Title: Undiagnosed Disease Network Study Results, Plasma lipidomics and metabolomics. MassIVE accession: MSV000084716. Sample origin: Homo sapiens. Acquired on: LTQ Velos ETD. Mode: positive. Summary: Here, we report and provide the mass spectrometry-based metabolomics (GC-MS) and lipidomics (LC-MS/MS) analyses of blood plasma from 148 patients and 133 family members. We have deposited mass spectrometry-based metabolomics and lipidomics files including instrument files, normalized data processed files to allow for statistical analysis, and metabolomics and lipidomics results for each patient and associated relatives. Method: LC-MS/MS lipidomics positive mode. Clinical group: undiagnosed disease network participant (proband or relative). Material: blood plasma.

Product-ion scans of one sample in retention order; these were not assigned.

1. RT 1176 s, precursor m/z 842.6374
184.013 12.6 | 659.519 3.8 | 782.474 16.8 | 783.452 100.0 | 784.505 23.8

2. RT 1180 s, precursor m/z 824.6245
184.037 19.3 | 197.973 7.4 | 462.375 4.6 | 526.296 4.4 | 528.313 6.3 | 544.262 18.8 | 635.552 5.9 | 641.510 5.8 | 689.041 5.2 | 726.302 4.6 | 728.671 5.5 | 748.663 5.5 | 765.451 100.0 | 766.552 81.0 | 781.618 5.7 | 789.456 4.6 | 790.451 5.5 | 794.818 4.7

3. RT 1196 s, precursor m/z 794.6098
125.000 3.7 | 146.982 11.1 | 184.073 100.0 | 589.519 5.2 | 611.500 10.9 | 735.493 3.6

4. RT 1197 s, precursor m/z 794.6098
183.969 45.1 | 611.430 21.8 | 735.393 100.0

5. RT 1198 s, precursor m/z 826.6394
183.997 45.3 | 350.294 8.3 | 462.316 28.7 | 463.418 12.1 | 464.445 20.0 | 544.251 9.5 | 603.543 9.5 | 641.539 7.3 | 692.348 9.0 | 764.604 8.1 | 766.860 22.4 | 767.663 100.0 | 768.506 58.9 | 780.615 14.5 | 783.611 11.0 | 794.641 32.5 | 796.926 8.1 | 808.697 31.8

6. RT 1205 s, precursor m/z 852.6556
460.957 14.9 | 464.299 17.9 | 488.304 14.7 | 490.317 29.0 | 506.104 17.4 | 611.466 25.2 | 652.538 15.5 | 669.758 14.1 | 711.475 21.0 | 768.509 31.1 | 769.299 20.0 | 770.485 22.3 | 792.355 100.0 | 793.461 93.9 | 794.530 92.9 | 802.381 18.5 | 817.708 16.0 | 834.132 34.3

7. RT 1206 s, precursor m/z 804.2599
237.084 25.4 | 311.089 3.2 | 533.069 4.3 | 754.578 21.4 | 755.207 100.0

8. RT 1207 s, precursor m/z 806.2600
163.060 3.5 | 184.073 5.2 | 237.079 100.0 | 238.079 27.5 | 239.075 26.1 | 311.097 5.4

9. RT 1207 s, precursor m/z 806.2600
237.038 16.4 | 238.019 5.1 | 239.003 4.5 | 756.240 15.6 | 757.103 100.0

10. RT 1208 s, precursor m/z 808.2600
163.060 3.7 | 184.073 27.9 | 237.079 100.0 | 238.079 47.7 | 239.075 70.9 | 240.077 13.4 | 241.072 5.7 | 311.097 5.3 | 312.099 3.1 | 313.095 5.8

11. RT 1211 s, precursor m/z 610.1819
147.065 4.7 | 149.045 14.4 | 221.084 30.8 | 239.095 8.9 | 266.999 11.4 | 281.051 20.2 | 285.009 19.8 | 299.061 12.6 | 344.976 3.1 | 355.069 100.0 | 400.984 15.5 | 415.036 11.3 | 418.995 4.1

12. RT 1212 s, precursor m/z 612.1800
149.045 23.8 | 221.084 36.0 | 222.085 11.1 | 223.080 15.2 | 239.095 10.2 | 266.998 11.0 | 281.051 19.0 | 282.051 9.3 | 283.048 15.2 | 285.009 17.7 | 287.006 13.5 | 299.061 12.0 | 301.058 9.3 | 355.069 65.7 | 356.070 45.0 | 357.067 100.0 | 402.982 19.8 | 417.034 12.2

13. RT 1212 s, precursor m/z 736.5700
125.000 3.3 | 184.073 100.0 | 185.077 24.7 | 186.077 10.8

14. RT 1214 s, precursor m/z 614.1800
149.045 19.8 | 151.041 9.6 | 221.084 24.6 | 222.085 13.5 | 223.080 26.4 | 268.996 10.1 | 283.048 20.4 | 285.009 9.6 | 287.007 20.7 | 301.058 12.3 | 355.070 19.5 | 356.070 28.9 | 357.067 100.0 | 358.067 43.8 | 359.065 60.8 | 402.982 11.7 | 404.979 13.6 | 419.032 10.6

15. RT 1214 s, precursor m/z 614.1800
223.019 3.8 | 283.016 6.5 | 355.085 18.5 | 356.036 25.8 | 357.010 100.0 | 358.012 48.4 | 358.999 69.5 | 373.024 4.4 | 374.990 4.2 | 581.094 13.2 | 596.973 7.5

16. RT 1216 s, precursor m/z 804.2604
237.041 26.9 | 311.106 3.2 | 533.035 4.3 | 754.529 18.6 | 755.149 100.0

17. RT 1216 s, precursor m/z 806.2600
184.073 4.6 | 237.079 100.0 | 238.079 27.1 | 239.075 27.1 | 311.097 5.7 | 313.096 3.2

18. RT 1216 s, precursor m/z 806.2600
237.090 13.3 | 238.035 4.1 | 239.148 4.5 | 756.259 10.9 | 757.168 100.0

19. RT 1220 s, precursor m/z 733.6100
184.073 100.0 | 185.077 27.2 | 186.077 10.4

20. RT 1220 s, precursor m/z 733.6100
184.032 100.0 | 185.046 27.5 | 186.006 7.4 | 609.535 5.2 | 715.536 15.1

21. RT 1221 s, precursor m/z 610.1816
147.065 5.0 | 149.045 14.5 | 221.084 32.2 | 239.095 8.7 | 266.999 12.3 | 281.051 19.9 | 285.009 19.5 | 299.061 12.2 | 344.976 3.5 | 355.069 100.0 | 400.984 15.4 | 415.036 10.3 | 418.995 4.1

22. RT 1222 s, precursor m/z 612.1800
147.065 7.7 | 149.045 22.3 | 221.084 38.8 | 222.083 8.6 | 223.081 16.0 | 239.094 10.1 | 266.999 9.6 | 281.050 21.6 | 283.047 13.3 | 285.009 17.2 | 287.007 15.4 | 299.061 11.3 | 301.058 11.2 | 355.069 65.4 | 356.070 37.7 | 357.067 100.0 | 402.981 21.6 | 417.034 13.2

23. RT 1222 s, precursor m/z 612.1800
221.013 4.8 | 281.004 3.3 | 282.954 3.6 | 355.003 59.0 | 355.982 37.2 | 356.971 100.0 | 373.071 3.8 | 579.084 6.8 | 595.118 3.7

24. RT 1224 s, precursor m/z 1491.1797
731.484 57.1 | 732.498 50.8 | 745.533 4.9 | 760.455 88.5 | 761.457 77.7 | 774.482 9.9 | 775.442 8.0 | 942.914 7.4 | 943.552 82.5 | 944.497 100.0

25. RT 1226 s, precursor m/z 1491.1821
730.902 3.5 | 731.533 51.8 | 745.492 3.1 | 760.517 86.3 | 774.472 8.1 | 943.529 100.0

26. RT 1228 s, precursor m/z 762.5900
183.989 100.0 | 184.975 27.9 | 185.987 11.3

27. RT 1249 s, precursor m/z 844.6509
659.570 12.7 | 785.634 10.4 | 786.478 100.0

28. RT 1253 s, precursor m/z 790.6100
125.000 3.6 | 184.073 100.0 | 185.077 42.0 | 186.077 43.1 | 187.081 9.3

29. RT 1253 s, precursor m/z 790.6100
184.020 100.0 | 184.989 47.5 | 186.019 36.4 | 187.060 13.8 | 526.507 3.3

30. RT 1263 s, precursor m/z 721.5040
184.120 14.5 | 234.785 15.3 | 280.174 100.0 | 283.160 25.7 | 293.180 9.3 | 338.951 11.2 | 489.391 18.3 | 524.726 11.6 | 550.527 9.7 | 578.604 12.2 | 580.664 32.6 | 596.555 15.4 | 597.457 15.8 | 612.463 6.1 | 661.608 15.0 | 678.454 9.7 | 702.385 9.9 | 703.381 19.2
